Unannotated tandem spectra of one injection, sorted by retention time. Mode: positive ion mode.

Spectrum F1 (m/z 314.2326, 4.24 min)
strong (>30%): 93.069 110.065 135.115 149.064 150.058 171.135 185.031 185.112 229.143 255.165 264.173 267.147 267.771 270.982 277.219 299.174 314.231
medium (5-30%): 203.206 213.777 280.332

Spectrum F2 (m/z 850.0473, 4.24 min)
strong (>30%): 245.940 246.929 251.091 320.915 440.155 446.068 523.951 543.983 808.003 825.304 850.049
medium (5-30%): 191.069 192.067 194.098 339.935 342.822 369.140 385.164 391.928 411.933 421.220 442.000 501.215 563.984 591.205 633.360 655.951 668.068 675.968 705.089 713.831 784.252 789.198 803.249 810.256 835.265

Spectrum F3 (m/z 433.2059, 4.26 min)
strong (>30%): 111.039 131.052 155.071 176.106 177.012 217.110 227.128 231.124 245.139 248.941 256.205 277.219 288.922 304.056 309.208 319.158 331.094 339.092 340.144 361.200 381.273 383.193 391.188 409.101 413.140 413.215 414.309 415.212 433.212
medium (5-30%): 160.954 190.114 213.116 235.134 259.121 401.231 431.230

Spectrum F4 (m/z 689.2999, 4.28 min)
strong (>30%): 173.075 183.029 275.078 287.203 294.878 325.106 326.103 328.257 349.029 363.175 375.214 383.185 391.243 437.078 471.157 486.227 504.786 505.031 536.903 540.968 543.315 544.228 557.042 559.297 581.199 635.031 635.337 671.324 687.263
medium (5-30%): 258.248 396.272 455.488

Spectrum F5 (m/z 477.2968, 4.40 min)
strong (>30%): 93.072 96.090 121.101 125.134 131.084 135.113 139.074 144.010 162.021 163.151 173.133 181.152 203.144 233.084 253.150 259.105 266.219 271.126 279.237 279.803 282.005 285.082 297.245 307.076 313.220 321.221 385.125 441.247 441.307 441.428 445.162 458.233 459.285 461.264 475.284 477.295

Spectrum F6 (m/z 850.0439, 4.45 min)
strong (>30%): 156.039 211.157 244.996 247.936 366.993 367.210 421.257 435.974 479.205 583.977 676.009 808.000 847.310
medium (5-30%): 147.114 175.982 203.064 228.914 319.944 340.104 359.076 369.973 400.152 459.281 503.291 544.957 549.062 566.920 655.992 670.027 693.974 706.214 742.394 770.225 809.007 847.956 848.503

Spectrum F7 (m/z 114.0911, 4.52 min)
strong (>30%): 114.091
medium (5-30%): 105.982

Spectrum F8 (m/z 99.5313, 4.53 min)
strong (>30%): 88.024 97.031
medium (5-30%): 79.018

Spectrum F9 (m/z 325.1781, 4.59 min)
strong (>30%): 129.052 174.005 185.152 193.083 210.090 219.144 226.787 255.175 285.186 289.174 291.203 307.163 308.165 309.211 325.175
medium (5-30%): 145.064 274.189 308.202

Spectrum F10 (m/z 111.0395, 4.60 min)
strong (>30%): 75.027 79.022 82.020 87.001 88.022 93.044 97.027
medium (5-30%): 91.922

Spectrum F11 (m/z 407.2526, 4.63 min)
strong (>30%): 139.048 147.123 151.075 157.096 218.162 227.179 251.199 389.256 391.342 407.255
medium (5-30%): 119.046 141.124 181.157 224.211 240.037 280.069 293.119 297.211 343.223 371.251 381.141 391.412

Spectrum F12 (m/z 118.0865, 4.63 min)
strong (>30%): 118.086
medium (5-30%): 94.894

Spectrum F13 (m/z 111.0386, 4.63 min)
strong (>30%): 79.018 87.007 88.026 91.027 99.012 100.031

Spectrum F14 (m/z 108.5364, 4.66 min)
strong (>30%): 87.007 96.014 98.512
medium (5-30%): 97.514

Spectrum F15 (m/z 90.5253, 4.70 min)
strong (>30%): 88.022
medium (5-30%): 79.015 80.317
weak (<5%): 76.821

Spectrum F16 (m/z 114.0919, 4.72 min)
strong (>30%): 114.091
medium (5-30%): 91.518

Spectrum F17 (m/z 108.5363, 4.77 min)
strong (>30%): 90.943 98.512

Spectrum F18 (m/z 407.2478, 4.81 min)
strong (>30%): 95.089 139.048 163.110 189.065 229.146 239.116 262.135 269.932 271.208 295.148 298.954 337.104 345.233 347.046 347.149 356.264 359.201 360.864 373.430 373.845 389.236 392.349 405.249 405.274 405.306
medium (5-30%): 173.099 220.996 251.192

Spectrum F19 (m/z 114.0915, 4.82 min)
strong (>30%): 114.090
medium (5-30%): 96.082

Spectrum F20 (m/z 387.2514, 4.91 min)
strong (>30%): 95.087 97.063 106.068 119.083 135.115 156.145 159.075 167.087 167.141 173.093 175.118 183.116 214.050 215.060 227.173 294.847 301.092 303.138 315.207 323.237 333.231 351.241 369.235 370.246 387.246
medium (5-30%): 147.085 149.097 187.108 253.058 267.059 287.200 291.287 297.207 305.235 334.227 375.407

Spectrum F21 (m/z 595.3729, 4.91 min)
strong (>30%): 89.939 95.049 133.083 191.143 214.114 223.128 289.137 309.178 327.190 330.938 363.281 369.147 378.947 403.084 403.280 419.243 423.275 427.132 467.071 479.257 507.308 535.278 562.521 578.245 588.714
medium (5-30%): 90.975 184.085 291.206 311.259 328.224 419.203 444.939 451.251 466.848 477.826 549.933

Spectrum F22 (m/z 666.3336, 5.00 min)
strong (>30%): 153.088 155.068 156.076 173.080 217.107 218.115 234.047 253.194 275.141 279.105 355.263 359.227 484.786 494.296 605.274 649.303 666.341
medium (5-30%): 129.054 261.131 275.200 288.992 370.987 379.148 405.831 415.062 433.205 452.244 461.217 534.271 536.295 571.021 580.317 606.304 629.334 653.174 664.353

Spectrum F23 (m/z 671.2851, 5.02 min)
strong (>30%): 141.093 337.102 671.280
medium (5-30%): 114.106 153.092 172.059 217.088 231.061 239.092 244.871 247.119 293.177 301.203 353.934 366.899 391.176 396.898 401.222 428.908 436.908 447.210 452.244 457.225 461.362 473.196 513.347 525.157 526.214 541.079 575.266 602.252 612.762 613.801 636.229 639.331 654.144

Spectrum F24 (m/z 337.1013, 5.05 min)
strong (>30%): 89.057 140.070 149.131 277.904 335.183 337.103
medium (5-30%): 248.875 301.979 319.179 319.289 335.139 335.215

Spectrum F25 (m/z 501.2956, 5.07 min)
strong (>30%): 380.258 501.293
medium (5-30%): 99.078 101.078 109.103 116.016 125.108 134.107 135.113 141.039 144.022 149.105 159.080 162.016 163.044 163.149 167.069 183.094 203.183 223.164 252.915 259.054 283.208 287.119 293.213 306.247 309.239 323.262 395.485 408.255 409.278 417.162 468.210 484.300 491.237 498.396

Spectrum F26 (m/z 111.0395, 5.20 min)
strong (>30%): 74.930 86.999 88.023 91.030 97.028 102.033 111.039
medium (5-30%): 84.895 93.103 98.863

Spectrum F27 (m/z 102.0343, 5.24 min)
strong (>30%): 99.531
weak (<5%): 84.427

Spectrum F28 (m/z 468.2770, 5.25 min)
strong (>30%): 109.066 121.098 197.131 205.086 352.205 379.230 431.746 468.277
medium (5-30%): 140.067 143.107 158.960 159.115 171.114 179.103 187.132 187.236 199.112 208.121 209.160 211.131 215.136 227.173 250.195 317.906 320.228 321.122 335.201 340.771 351.209 370.883 377.193 381.253 386.234 405.250 449.290 466.320

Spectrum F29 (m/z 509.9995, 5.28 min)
strong (>30%): 121.103 140.061 149.095 163.107 168.978 208.052 248.913 249.896 285.179 321.927 333.199 382.131 382.166 394.115 397.362 399.258 407.154 432.982 436.941 440.865 453.950 454.827 457.765 473.274 475.131 477.127 498.496 507.330 507.491 507.984 508.356
medium (5-30%): 207.158 317.204 444.206 459.323 491.220

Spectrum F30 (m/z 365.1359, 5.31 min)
strong (>30%): 85.027 91.982 98.069 114.095 149.129 177.049 249.108 250.182 264.131 275.223 282.312 317.190 320.025 348.250 365.137
medium (5-30%): 126.936 158.963 163.072 269.028 324.887 363.181
weak (<5%): 352.324

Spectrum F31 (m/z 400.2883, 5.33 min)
strong (>30%): 99.047 109.066 125.041 125.057 133.106 179.183 188.145 194.120 233.029 242.049 258.923 260.814 263.075 291.206 296.211 311.179 330.252 331.268 353.190 353.740 357.237 358.241 367.156 377.034 383.236 383.263 398.059 398.226 400.286 400.294

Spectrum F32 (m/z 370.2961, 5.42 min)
strong (>30%): 109.099 115.089 147.061 212.871 227.200 235.994 241.965 257.945 268.258 269.273 273.169 299.044 302.215 307.069 311.235 337.206 352.291 354.825 368.243 368.300 370.291
medium (5-30%): 209.192 268.295 351.944 352.216

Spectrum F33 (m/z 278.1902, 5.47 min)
strong (>30%): 105.066 122.989 149.022 167.105 173.130 177.084 179.087 189.071 201.941 204.890 206.109 218.135 234.135 241.134 261.086 263.169
medium (5-30%): 226.159

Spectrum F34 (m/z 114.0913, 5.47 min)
strong (>30%): 114.092
medium (5-30%): 114.027 114.065 114.114

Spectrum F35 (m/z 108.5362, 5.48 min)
strong (>30%): 97.510 98.510
medium (5-30%): 88.018 99.469 99.511 99.533 103.994

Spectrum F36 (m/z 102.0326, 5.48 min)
strong (>30%): 79.021 84.961 88.021 97.027 100.031

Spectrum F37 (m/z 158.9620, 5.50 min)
strong (>30%): 90.977 96.369

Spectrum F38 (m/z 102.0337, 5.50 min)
strong (>30%): 76.482 88.023 97.028 99.531
medium (5-30%): 90.528 94.617

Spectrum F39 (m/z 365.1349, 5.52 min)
strong (>30%): 126.104 140.110 180.914 186.046 209.126 223.889 238.146 273.225 303.193 329.082 363.202 363.332 365.130
medium (5-30%): 197.011 250.877 291.155 311.182 362.895

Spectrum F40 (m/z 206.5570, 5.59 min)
strong (>30%): 105.034 171.106 195.053 197.011 204.055
medium (5-30%): 178.999 195.819

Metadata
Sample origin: Homo sapiens
Acquired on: maXis
Treatment: personal products resumed
Method: C18 positive ESI, maXis Q-TOF
Time: week 8
Material: skin swab, Armpit
Clinical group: healthy
Project: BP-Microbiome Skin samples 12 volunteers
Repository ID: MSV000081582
